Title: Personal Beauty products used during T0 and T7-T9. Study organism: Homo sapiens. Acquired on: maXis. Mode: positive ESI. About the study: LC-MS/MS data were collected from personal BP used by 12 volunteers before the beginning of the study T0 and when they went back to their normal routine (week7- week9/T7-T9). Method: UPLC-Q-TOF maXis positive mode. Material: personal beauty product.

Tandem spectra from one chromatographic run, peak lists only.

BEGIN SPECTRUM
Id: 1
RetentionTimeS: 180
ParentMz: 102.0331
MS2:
79.0209/58 | 88.0071/38 | 88.0232/100 | 91.0221/55 | 97.0269/45
END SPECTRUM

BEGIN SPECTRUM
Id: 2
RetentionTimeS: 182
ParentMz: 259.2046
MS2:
161.1290/48 | 171.0742/40 | 175.1047/50 | 179.0623/58 | 189.0951/31 | 189.1259/100 | 191.1345/33 | 199.0956/33 | 203.1469/36 | 210.0158/29
219.0331/44 | 219.0595/61 | 234.9500/32 | 237.0573/33
END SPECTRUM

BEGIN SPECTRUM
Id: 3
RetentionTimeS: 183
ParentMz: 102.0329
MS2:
79.0171/18 | 84.9589/35 | 85.0613/21 | 88.0241/100 | 90.9217/9 | 97.0271/52 | 100.0260/23
END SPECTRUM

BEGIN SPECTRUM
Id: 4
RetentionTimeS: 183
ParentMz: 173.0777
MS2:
85.9639/39 | 86.9659/49 | 92.8981/40 | 122.0667/33 | 128.1096/32 | 131.0264/41 | 134.0222/42 | 143.9748/29 | 144.9641/32 | 157.0495/39
158.9612/26 | 160.0710/52 | 173.0793/100
END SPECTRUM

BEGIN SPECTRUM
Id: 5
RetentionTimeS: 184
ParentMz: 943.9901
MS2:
249.1483/21 | 293.1685/19 | 410.8318/17 | 537.1478/17 | 545.9562/16 | 565.2477/17 | 618.0440/17 | 658.2809/20 | 669.0924/19 | 674.3685/23
816.6152/15 | 837.9544/15 | 895.8951/13 | 943.9973/100
END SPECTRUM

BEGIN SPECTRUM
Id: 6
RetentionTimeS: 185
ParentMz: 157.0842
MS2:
97.9906/35 | 106.9905/36 | 111.1155/28 | 121.9810/23 | 133.0458/34 | 142.1012/29 | 149.9758/28 | 157.0816/100
END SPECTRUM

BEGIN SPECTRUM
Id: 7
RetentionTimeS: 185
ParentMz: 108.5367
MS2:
86.9997/76 | 97.5164/25 | 98.5114/100 | 98.5321/25 | 105.1315/11 | 106.5776/5
END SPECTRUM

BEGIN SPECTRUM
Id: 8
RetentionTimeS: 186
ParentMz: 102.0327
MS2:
79.0178/14 | 88.0226/100 | 90.8932/5 | 97.0300/12 | 100.0335/38
END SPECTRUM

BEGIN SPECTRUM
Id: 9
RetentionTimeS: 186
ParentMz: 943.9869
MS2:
185.0599/40 | 314.8568/28 | 327.1122/38 | 400.2505/40 | 503.3119/36 | 654.9590/37 | 677.9711/30 | 694.7519/26 | 699.2761/32 | 808.0191/32
822.9725/64 | 842.4946/25 | 940.9685/25 | 943.9900/100
END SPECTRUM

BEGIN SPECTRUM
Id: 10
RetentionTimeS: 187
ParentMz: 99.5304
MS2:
90.5220/100
END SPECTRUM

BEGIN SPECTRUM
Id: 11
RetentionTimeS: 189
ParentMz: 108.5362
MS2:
77.9957/78 | 87.0047/100 | 97.0301/83 | 98.8539/39 | 99.1071/31
END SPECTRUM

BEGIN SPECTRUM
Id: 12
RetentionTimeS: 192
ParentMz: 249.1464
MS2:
115.9704/27 | 227.0340/14 | 231.2047/44 | 249.1441/100
END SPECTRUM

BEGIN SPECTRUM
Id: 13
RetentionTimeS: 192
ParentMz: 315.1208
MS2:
102.9717/39 | 149.0597/100 | 149.1587/22 | 179.0143/41 | 179.1048/41 | 211.9736/30 | 216.0977/56 | 249.1606/51 | 281.3289/27 | 284.2140/27
290.9667/34 | 299.2138/32 | 301.9885/35 | 313.2046/17
END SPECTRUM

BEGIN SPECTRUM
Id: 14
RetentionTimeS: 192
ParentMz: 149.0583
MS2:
93.0667/41 | 105.0315/31 | 108.0541/53 | 113.9667/42 | 132.0052/66 | 149.0592/100
END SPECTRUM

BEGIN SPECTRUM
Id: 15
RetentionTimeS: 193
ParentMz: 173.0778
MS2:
100.1210/4 | 109.1003/16 | 112.9503/24 | 125.0253/39 | 125.0520/48 | 131.9341/39 | 132.0044/35 | 135.9276/41 | 137.0610/23 | 150.0122/29
173.0802/100
END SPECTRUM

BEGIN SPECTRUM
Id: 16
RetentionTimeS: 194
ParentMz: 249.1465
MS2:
75.0429/38 | 111.0421/27 | 173.1189/33 | 183.9232/22 | 191.0521/29 | 204.0206/35 | 206.9901/37 | 207.9896/31 | 209.0057/29 | 230.1329/29
232.1549/37 | 238.1206/46 | 247.3033/47 | 249.1428/100
END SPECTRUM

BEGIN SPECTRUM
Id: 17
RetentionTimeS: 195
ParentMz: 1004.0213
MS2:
157.0829/100 | 255.1174/42 | 261.1090/64 | 293.1718/54 | 517.0115/35 | 520.2485/35 | 624.8431/58 | 749.8869/36 | 793.2198/37 | 800.3015/43
809.4044/36 | 943.8921/40 | 943.9892/71 | 992.2087/45
END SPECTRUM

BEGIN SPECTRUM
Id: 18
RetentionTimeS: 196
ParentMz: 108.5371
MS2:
86.8064/9 | 87.0029/19 | 97.5145/21 | 98.5125/100 | 98.5459/5 | 104.6814/12
END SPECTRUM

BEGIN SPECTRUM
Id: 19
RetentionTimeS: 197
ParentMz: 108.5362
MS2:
89.5017/16 | 95.0216/45 | 98.5133/100 | 98.6197/19 | 98.9607/17
END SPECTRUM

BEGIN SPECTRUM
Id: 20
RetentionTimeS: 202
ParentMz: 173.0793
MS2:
107.9860/38 | 109.9596/34 | 113.9604/30 | 127.0654/54 | 128.1051/22 | 128.9344/14 | 131.9291/32 | 136.0713/43 | 145.0772/66 | 150.0123/27
152.0744/45 | 154.1580/35 | 160.0735/47 | 173.0822/100
END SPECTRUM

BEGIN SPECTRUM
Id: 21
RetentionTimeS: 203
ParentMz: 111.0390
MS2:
79.0156/70 | 88.0183/64 | 91.0259/74 | 96.0087/85 | 97.0262/86 | 99.0140/80 | 99.0972/24 | 107.0233/100
END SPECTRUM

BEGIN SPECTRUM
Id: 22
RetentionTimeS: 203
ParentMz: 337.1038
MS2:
128.9592/26 | 141.0910/37 | 159.0564/33 | 174.8969/28 | 206.8472/26 | 212.1097/31 | 269.1268/33 | 271.1985/27 | 273.1143/34 | 277.1599/25
279.0230/27 | 280.0767/28 | 295.1650/49 | 337.1062/100
END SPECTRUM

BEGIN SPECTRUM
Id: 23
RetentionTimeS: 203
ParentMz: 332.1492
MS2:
89.0584/33 | 149.0578/100 | 150.0609/66 | 206.1330/36 | 213.0865/41 | 236.0300/42 | 278.9367/29 | 285.9259/29 | 289.0641/33 | 290.2077/29
293.1649/33 | 302.9394/38 | 303.1851/42 | 314.1483/39
END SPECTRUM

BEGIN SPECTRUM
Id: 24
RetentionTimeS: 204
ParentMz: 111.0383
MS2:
87.0010/100 | 88.0201/22 | 99.0121/77 | 99.0734/80 | 106.0342/76 | 111.0399/28
END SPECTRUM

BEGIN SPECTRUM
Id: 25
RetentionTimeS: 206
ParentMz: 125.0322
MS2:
81.0125/58 | 84.9567/81 | 101.0281/78 | 104.0335/100 | 107.0664/37 | 110.9770/68
END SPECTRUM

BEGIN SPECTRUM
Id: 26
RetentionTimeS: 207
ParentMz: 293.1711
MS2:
107.0705/39 | 132.1688/39 | 157.0463/61 | 158.0523/42 | 173.0193/43 | 180.0824/46 | 203.0908/100 | 231.0944/45 | 251.2831/37 | 275.2564/61
276.2645/50 | 277.1198/50 | 278.1264/48 | 293.1712/93
END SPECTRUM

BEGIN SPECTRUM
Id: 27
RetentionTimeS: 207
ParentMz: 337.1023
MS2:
151.1048/68 | 157.0990/34 | 181.1564/24 | 205.1264/24 | 232.9853/29 | 249.0788/21 | 249.1478/27 | 257.1374/29 | 291.1156/25 | 295.1592/30
310.9215/16 | 319.2814/18 | 320.2875/23 | 337.1054/100
END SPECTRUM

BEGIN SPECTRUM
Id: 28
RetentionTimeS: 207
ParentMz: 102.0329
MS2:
79.0168/86 | 88.0246/90 | 88.0686/19 | 91.0258/100
END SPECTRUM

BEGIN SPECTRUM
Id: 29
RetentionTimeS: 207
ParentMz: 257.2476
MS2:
83.0888/60 | 111.0775/57 | 123.1142/50 | 147.1140/50 | 149.1319/53 | 161.1378/64 | 169.0854/54 | 171.1234/49 | 189.1289/95 | 223.1237/49
225.1177/45 | 225.1505/64 | 247.7221/61 | 257.2512/100
END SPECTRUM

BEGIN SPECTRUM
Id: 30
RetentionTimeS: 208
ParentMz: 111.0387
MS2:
87.0050/71 | 88.0238/100 | 93.0666/53 | 96.0085/74 | 99.0061/60 | 99.9857/63 | 100.0095/92 | 100.0334/58 | 109.0399/70
END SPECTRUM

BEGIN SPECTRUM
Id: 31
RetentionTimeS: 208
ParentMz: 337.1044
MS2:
175.0702/45 | 192.8421/36 | 236.8703/32 | 254.0892/31 | 271.1064/32 | 278.1068/42 | 283.1187/35 | 289.1583/40 | 294.1747/35 | 295.1523/32
312.1812/50 | 314.1478/32 | 332.1396/35 | 337.1036/100
END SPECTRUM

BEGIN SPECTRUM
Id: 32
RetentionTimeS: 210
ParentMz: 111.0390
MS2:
78.0887/18 | 87.0030/58 | 88.0227/100 | 94.0705/50 | 96.0047/40 | 97.0301/51 | 99.0132/78 | 102.0317/12 | 109.0296/17
END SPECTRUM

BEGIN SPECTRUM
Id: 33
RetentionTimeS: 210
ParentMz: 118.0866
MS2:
118.0854/100
END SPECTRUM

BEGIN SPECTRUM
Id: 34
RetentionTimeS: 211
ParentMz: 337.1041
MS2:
107.0830/26 | 129.0699/35 | 151.1002/36 | 233.0676/42 | 257.1409/28 | 270.1192/23 | 273.1105/29 | 277.2228/25 | 277.8686/33 | 296.1715/30
310.1618/25 | 315.1357/28 | 319.2783/37 | 337.1061/100
END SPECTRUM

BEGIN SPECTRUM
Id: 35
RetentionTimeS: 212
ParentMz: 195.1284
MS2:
98.0177/46 | 111.0777/33 | 136.0829/28 | 140.9565/26 | 150.0926/52 | 151.0733/100 | 160.0790/53 | 170.9781/45 | 171.0275/33 | 172.9777/38
178.0767/24 | 183.0857/48
END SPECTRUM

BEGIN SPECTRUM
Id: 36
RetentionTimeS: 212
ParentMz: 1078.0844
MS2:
90.9729/19 | 140.0658/20 | 157.0844/100 | 158.0889/24 | 249.1451/25 | 421.1303/17 | 552.7825/20 | 715.1049/18 | 754.7402/18 | 775.9968/26
776.9939/22 | 881.2224/19 | 918.4324/19 | 1062.5471/31
END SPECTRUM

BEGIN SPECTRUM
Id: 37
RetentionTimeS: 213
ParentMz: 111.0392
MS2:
87.0056/100 | 88.0202/63 | 96.0067/65 | 97.0282/35 | 99.0157/74 | 99.9024/31 | 100.0276/15 | 106.0118/80
END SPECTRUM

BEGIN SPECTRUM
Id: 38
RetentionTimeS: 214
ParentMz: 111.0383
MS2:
87.0048/29 | 88.0228/100 | 89.0040/25 | 96.0059/39 | 97.0262/31 | 99.0112/53 | 102.0017/10 | 108.0187/27 | 111.0421/28
END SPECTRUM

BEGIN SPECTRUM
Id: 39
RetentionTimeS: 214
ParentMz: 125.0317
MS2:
84.9586/100 | 97.0027/80 | 99.0240/86 | 125.0353/78
END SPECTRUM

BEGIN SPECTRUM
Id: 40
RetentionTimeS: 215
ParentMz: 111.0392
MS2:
79.0194/40 | 87.0029/44 | 88.0233/98 | 91.0240/30 | 97.0301/85 | 99.0124/100 | 100.0156/37 | 100.0316/31 | 108.9653/17
END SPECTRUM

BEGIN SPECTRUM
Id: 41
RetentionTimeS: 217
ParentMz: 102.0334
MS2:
79.0156/82 | 80.9267/89 | 88.0334/78 | 100.0315/100
END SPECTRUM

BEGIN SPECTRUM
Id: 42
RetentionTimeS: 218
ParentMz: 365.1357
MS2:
138.9596/42 | 147.0972/49 | 157.9500/54 | 186.0890/49 | 189.0868/54 | 215.9661/47 | 232.0821/37 | 239.1308/55 | 245.9451/55 | 254.1433/65
268.7093/44 | 273.0577/46 | 303.1156/36 | 365.1325/100
END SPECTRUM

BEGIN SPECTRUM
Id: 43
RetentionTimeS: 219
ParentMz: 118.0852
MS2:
88.0239/26 | 118.0869/100
END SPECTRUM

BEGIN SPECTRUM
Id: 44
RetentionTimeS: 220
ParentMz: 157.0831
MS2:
106.9884/20 | 133.0480/19 | 139.9598/27 | 147.0611/27 | 157.0820/100
END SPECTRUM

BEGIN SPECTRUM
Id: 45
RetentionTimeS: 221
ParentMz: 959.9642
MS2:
157.0794/35 | 277.1765/43 | 415.9245/33 | 425.0805/33 | 457.1504/46 | 457.8137/38 | 510.9093/30 | 515.1375/41 | 664.4261/35 | 728.1782/31
728.7899/41 | 745.7555/35 | 838.9789/33 | 959.9762/100
END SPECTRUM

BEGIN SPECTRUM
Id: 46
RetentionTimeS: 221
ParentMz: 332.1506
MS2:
149.0614/100 | 218.0545/24 | 229.0847/20 | 243.0358/17 | 266.9170/14 | 271.1884/24 | 272.0144/26 | 273.1684/21 | 292.1516/33 | 311.1920/16
312.1256/14 | 315.2205/15 | 316.1389/15 | 330.1938/31
END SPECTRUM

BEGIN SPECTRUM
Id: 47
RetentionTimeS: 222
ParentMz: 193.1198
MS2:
101.0042/100 | 101.0202/73 | 107.0871/47 | 111.0840/67 | 115.9576/59 | 133.0824/57 | 140.9990/49 | 151.0953/67 | 160.0608/97 | 169.0831/46
172.2124/46 | 175.1047/53 | 177.0171/57 | 183.0991/75
END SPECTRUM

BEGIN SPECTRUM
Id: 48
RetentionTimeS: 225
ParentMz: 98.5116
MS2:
87.0085/100 | 88.0071/71 | 88.0202/72
END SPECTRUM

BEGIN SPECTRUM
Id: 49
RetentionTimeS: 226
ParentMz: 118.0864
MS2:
98.9568/42 | 118.0875/100
END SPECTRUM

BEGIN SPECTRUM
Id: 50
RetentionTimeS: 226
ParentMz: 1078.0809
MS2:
134.0474/16 | 156.1637/16 | 157.0838/100 | 158.0896/11 | 159.0865/19 | 174.0960/13 | 240.0234/11 | 321.9373/13 | 636.0994/15 | 732.8796/13
746.6024/14 | 796.9028/12 | 806.8840/11 | 873.7020/13
END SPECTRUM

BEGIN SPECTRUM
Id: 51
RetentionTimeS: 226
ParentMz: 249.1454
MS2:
121.1020/48 | 170.0616/46 | 205.1181/36 | 208.9856/43 | 214.1238/48 | 229.2139/51 | 231.1745/35 | 231.8763/37 | 249.1475/100
END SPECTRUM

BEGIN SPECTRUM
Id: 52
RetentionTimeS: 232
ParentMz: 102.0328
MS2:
76.0035/29 | 79.0194/50 | 79.0862/9 | 88.0227/100 | 91.0695/7 | 97.0294/37 | 98.0176/28
END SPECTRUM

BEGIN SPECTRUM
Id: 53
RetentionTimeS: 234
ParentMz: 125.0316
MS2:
84.9622/100 | 90.0177/93
END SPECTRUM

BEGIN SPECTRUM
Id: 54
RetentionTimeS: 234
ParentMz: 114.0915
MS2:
87.0380/25 | 114.0908/100
END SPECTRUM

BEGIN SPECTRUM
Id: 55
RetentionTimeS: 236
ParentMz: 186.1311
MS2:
93.0341/23 | 112.9524/33 | 125.0342/22 | 125.9830/60 | 127.0934/39 | 128.0960/28 | 145.1019/31 | 153.0516/29 | 162.9993/27 | 163.1144/100
164.1167/48 | 175.1020/35 | 181.1256/24 | 186.1295/69
END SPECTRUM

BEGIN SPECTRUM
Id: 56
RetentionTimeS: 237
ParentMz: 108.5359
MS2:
98.0157/100 | 98.5132/77
END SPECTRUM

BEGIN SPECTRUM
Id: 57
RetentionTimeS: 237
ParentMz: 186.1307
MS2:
84.9625/27 | 99.0603/21 | 125.9863/23 | 127.0957/22 | 144.0010/47 | 145.1056/22 | 146.1056/26 | 163.1145/100 | 164.0059/22 | 164.1172/31
165.1153/23 | 179.9839/22 | 181.1247/25 | 182.1266/25
END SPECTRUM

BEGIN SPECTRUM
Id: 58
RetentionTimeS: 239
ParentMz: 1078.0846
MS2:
154.0962/18 | 156.1439/11 | 157.0830/100 | 158.0850/13 | 286.7737/9 | 289.7608/10 | 352.9297/8 | 442.0473/10 | 506.7521/9 | 541.1126/9
547.7551/10 | 578.8986/12 | 789.9925/9 | 982.6322/9
END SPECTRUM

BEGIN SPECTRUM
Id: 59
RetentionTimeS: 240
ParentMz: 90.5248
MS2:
88.0227/100
END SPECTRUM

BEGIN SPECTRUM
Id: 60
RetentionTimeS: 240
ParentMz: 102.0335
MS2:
79.0181/63 | 79.0580/9 | 88.0243/100 | 93.0073/30 | 97.0262/33
END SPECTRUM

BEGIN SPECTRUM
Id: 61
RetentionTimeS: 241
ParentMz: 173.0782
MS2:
115.0730/31 | 149.8248/42 | 151.0684/57 | 152.0596/70 | 153.9729/39 | 155.9700/36 | 160.0759/55 | 171.0769/63 | 173.0805/100
END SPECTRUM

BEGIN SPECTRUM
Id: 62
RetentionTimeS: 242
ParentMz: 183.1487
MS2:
78.0115/37 | 84.9604/33 | 85.0979/23 | 97.1026/29 | 97.9709/30 | 113.9658/26 | 124.0868/35 | 141.9583/100 | 149.0787/27 | 151.0635/29
156.1331/28 | 160.0760/33 | 181.1781/29 | 183.1449/56
END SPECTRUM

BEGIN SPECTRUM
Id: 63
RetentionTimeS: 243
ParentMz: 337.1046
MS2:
133.0206/42 | 195.1157/34 | 223.1271/41 | 249.0793/25 | 267.0860/30 | 267.1542/26 | 277.1779/27 | 285.9496/26 | 295.1748/27 | 297.1304/29
302.0371/35 | 335.1542/27 | 335.2173/32 | 337.1044/100
END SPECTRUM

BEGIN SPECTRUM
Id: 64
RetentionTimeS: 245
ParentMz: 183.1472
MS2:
97.9666/56 | 113.9838/50 | 114.9516/54 | 126.0099/61 | 140.0566/54 | 141.9581/87 | 144.0025/47 | 151.0367/49 | 156.1390/100 | 159.9702/47
160.0685/54 | 162.0237/75 | 164.1029/49 | 183.1457/96
END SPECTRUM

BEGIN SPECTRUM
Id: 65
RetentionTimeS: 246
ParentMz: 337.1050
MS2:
138.0427/49 | 150.8584/31 | 157.0146/34 | 181.0070/28 | 217.0078/52 | 275.1547/45 | 279.7277/42 | 295.1695/100 | 303.3169/37 | 304.0790/29
314.1485/34 | 333.1483/39 | 335.2562/35 | 337.1062/95
END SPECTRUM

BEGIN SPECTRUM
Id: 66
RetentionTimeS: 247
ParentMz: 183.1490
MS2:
97.9674/47 | 110.1014/42 | 113.1279/40 | 115.9620/45 | 124.0382/59 | 141.9573/100 | 142.0610/55 | 152.0622/53 | 156.1377/83 | 158.9662/42
160.0911/50 | 167.0266/41 | 167.1012/49 | 177.1257/47
END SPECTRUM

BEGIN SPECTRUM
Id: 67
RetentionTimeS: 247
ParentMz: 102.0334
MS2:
79.0172/23 | 84.9549/18 | 88.0220/100 | 88.8652/6 | 100.0315/30
END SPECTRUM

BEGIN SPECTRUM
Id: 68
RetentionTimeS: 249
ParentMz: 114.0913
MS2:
81.1057/6 | 114.0924/100
END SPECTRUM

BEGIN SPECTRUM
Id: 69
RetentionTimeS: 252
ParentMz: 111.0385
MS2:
79.0173/100 | 88.0251/97 | 97.0262/68 | 97.8858/74 | 99.0153/87 | 100.1250/54
END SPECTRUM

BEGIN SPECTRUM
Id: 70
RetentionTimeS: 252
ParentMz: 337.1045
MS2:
111.0818/38 | 161.0255/35 | 209.0287/32 | 219.1065/41 | 291.1261/31 | 294.1699/30 | 295.1627/36 | 299.1072/39 | 309.1262/49 | 310.8973/30
314.1588/43 | 315.1356/32 | 316.8990/37 | 337.1045/100
END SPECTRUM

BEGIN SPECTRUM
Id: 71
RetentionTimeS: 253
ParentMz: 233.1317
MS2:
91.0548/81 | 107.9261/60 | 134.9628/81 | 155.0379/94 | 173.9753/85 | 178.0767/94 | 179.0916/68 | 192.0840/68 | 204.0973/90 | 205.1120/85
206.1131/100 | 209.0748/94 | 211.9621/76 | 218.1114/84
END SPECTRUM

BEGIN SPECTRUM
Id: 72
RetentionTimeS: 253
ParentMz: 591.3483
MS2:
191.0755/25 | 205.0925/18 | 219.1714/17 | 256.9688/15 | 273.1992/16 | 278.1899/100 | 278.2300/17 | 279.2011/18 | 280.2132/16 | 304.1656/12
413.2206/16 | 531.0508/19 | 551.4418/15 | 583.4468/18
END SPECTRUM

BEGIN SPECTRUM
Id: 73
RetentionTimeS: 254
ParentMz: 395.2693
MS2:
97.0634/61 | 118.0853/100 | 202.0858/63 | 255.1492/41 | 278.2001/51 | 279.1891/35 | 293.1820/34 | 314.2118/39 | 321.2173/31 | 332.2090/38
335.1941/59 | 337.1077/40 | 337.8271/41 | 377.3257/39
END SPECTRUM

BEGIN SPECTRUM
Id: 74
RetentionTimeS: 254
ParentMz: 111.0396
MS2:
88.0239/39 | 90.0064/32 | 99.0130/100 | 106.8588/11
END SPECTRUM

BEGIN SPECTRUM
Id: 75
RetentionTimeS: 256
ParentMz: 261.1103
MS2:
131.0082/9 | 163.1948/5 | 173.0980/4 | 189.1362/15 | 190.1381/7 | 192.9362/6 | 199.0844/12 | 209.0949/8 | 214.0686/7 | 219.8665/5
242.2027/7 | 255.2222/7 | 259.1724/5 | 261.1125/100
END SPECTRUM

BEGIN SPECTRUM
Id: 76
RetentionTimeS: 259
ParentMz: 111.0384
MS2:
79.0156/63 | 87.0121/20 | 88.0223/45 | 91.0278/41 | 97.0268/86 | 99.0141/100 | 105.0112/45 | 108.0169/43
END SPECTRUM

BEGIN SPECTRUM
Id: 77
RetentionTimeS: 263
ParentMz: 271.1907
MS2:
95.0876/37 | 111.1175/33 | 121.0977/42 | 145.0981/38 | 197.1341/32 | 208.9570/36 | 219.0831/45 | 220.0316/41 | 229.2411/26 | 232.0732/28
255.1739/67 | 271.1934/100
END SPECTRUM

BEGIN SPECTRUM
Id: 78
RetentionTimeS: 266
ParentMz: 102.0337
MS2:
79.0173/44 | 79.0562/10 | 84.9585/26 | 88.0224/100 | 97.0281/36
END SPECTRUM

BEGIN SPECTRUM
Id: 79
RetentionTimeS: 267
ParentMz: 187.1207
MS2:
101.0921/65 | 107.0830/55 | 127.0917/53 | 142.0798/54 | 146.9936/43 | 147.0563/63 | 150.1242/61 | 152.0154/44 | 161.1340/67 | 163.1152/68
170.1549/68 | 175.1204/41 | 177.0144/51 | 187.1217/100
END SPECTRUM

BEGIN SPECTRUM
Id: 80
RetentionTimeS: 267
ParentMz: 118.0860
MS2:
117.1552/19 | 118.0391/24 | 118.0863/100 | 118.2487/5 | 118.4888/14
END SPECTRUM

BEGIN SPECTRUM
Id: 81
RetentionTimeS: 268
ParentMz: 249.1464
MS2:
101.0582/16 | 124.0094/17 | 124.0824/15 | 147.0564/26 | 162.0059/17 | 169.0185/19 | 190.8489/14 | 196.0470/20 | 205.0100/19 | 208.1158/20
208.1388/14 | 209.9496/16 | 232.0793/18 | 249.1487/100
END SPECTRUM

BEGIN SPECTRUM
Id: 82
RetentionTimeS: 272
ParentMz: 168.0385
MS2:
107.0468/100 | 108.0510/21 | 125.9874/17 | 128.0172/23 | 143.8960/21 | 144.0010/23 | 145.0526/30 | 145.9662/20 | 146.0359/22 | 149.0908/26
149.9416/22 | 151.0977/21 | 162.0059/13 | 168.0352/17
END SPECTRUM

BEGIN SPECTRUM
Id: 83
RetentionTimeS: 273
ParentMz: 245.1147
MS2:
141.1311/26 | 149.1309/18 | 153.1278/14 | 159.1189/24 | 169.9786/18 | 186.0266/22 | 187.0068/15 | 191.1371/5 | 209.1596/100 | 219.1800/17
222.9902/27 | 227.1640/47 | 227.2017/16 | 229.2259/24
END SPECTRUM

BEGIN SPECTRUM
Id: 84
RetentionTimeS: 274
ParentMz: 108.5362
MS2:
95.7886/5 | 97.5968/21 | 97.7442/19 | 97.7992/9 | 98.4945/39 | 98.5118/100 | 98.6484/29
END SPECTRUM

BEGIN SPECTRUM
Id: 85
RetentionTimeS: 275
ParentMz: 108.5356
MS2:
81.3547/13 | 87.0047/61 | 89.9630/34 | 98.5122/100 | 98.9725/20
END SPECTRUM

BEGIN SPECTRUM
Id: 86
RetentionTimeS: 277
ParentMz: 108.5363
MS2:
77.5083/15 | 88.5113/42 | 96.0144/43 | 98.5110/100 | 99.6799/8
END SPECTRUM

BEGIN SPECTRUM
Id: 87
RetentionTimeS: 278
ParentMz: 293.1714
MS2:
105.0194/38 | 107.0724/75 | 125.0387/28 | 155.1072/29 | 161.0584/31 | 179.0809/43 | 201.0133/56 | 203.0928/33 | 204.0973/36 | 207.0560/31
213.0721/37 | 216.8700/43 | 235.1381/47 | 293.1715/100
END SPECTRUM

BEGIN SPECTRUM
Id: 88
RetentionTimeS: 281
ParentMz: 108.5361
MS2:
95.0100/100 | 96.0067/76 | 99.0023/56
END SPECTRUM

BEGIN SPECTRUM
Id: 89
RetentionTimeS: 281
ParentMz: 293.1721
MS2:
89.0603/37 | 90.9747/34 | 97.1007/46 | 107.0686/38 | 115.0368/48 | 116.0411/46 | 157.0518/36 | 192.9446/32 | 203.0880/43 | 235.0537/36
237.0023/32 | 246.9315/41 | 275.2634/41 | 293.1742/100
END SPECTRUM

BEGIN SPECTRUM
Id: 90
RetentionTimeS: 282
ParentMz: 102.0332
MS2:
79.0188/100 | 88.0228/100 | 89.0378/9 | 97.0272/24
END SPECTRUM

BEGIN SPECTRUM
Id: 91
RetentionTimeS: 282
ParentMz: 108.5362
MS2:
87.0009/100 | 90.9481/47 | 96.0125/39 | 97.0770/19 | 98.0136/47
END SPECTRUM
